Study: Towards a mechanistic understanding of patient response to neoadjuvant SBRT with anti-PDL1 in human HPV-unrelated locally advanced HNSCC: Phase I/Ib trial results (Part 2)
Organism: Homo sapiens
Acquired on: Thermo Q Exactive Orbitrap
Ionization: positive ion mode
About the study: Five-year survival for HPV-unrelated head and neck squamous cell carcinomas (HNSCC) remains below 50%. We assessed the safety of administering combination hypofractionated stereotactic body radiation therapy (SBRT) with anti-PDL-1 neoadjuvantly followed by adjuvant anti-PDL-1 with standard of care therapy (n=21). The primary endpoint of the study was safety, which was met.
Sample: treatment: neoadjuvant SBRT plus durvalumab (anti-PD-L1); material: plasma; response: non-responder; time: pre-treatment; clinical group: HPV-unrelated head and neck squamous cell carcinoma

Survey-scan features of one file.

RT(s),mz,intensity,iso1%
36,442.877,3.2e5,-
36,124.544,3.1e5,-
36,117.990,3.1e5,-
36,394.973,2.7e5,-
36,288.938,2.7e5,-
36,158.981,2.7e5,-
36,375.873,2.6e5,-
36,247.912,2.5e5,-
36,101.053,2.5e5,-
36,483.904,2.4e5,-
36,279.924,2.4e5,-
36,300.963,2.4e5,-
36,235.952,2.3e5,-
36,106.029,2.2e5,-
36,243.959,2.0e5,-
36,197.041,1.9e5,-
36,161.014,1.7e5,-
36,120.032,1.7e5,-
36,88.528,1.7e5,-
36,158.012,1.6e5,-
36,299.003,1.6e5,-
36,195.061,1.5e5,-
36,212.032,1.4e5,-
36,312.919,1.4e5,-
36,300.024,1.2e5,-
36,142.035,1.2e5,-
36,70.511,1.2e5,-
36,126.536,1.1e5,-
36,413.950,1.0e5,-
36,316.913,9.4e4,-
36,183.098,8.9e4,-
36,138.511,4.2e5,-
36,344.875,4.2e5,-
36,170.066,4.1e5,-
36,105.003,4.0e5,-
36,181.028,3.9e5,-
36,97.534,3.6e5,-
36,186.018,3.1e5,-
36,139.527,2.7e5,-
36,362.885,2.5e5,-
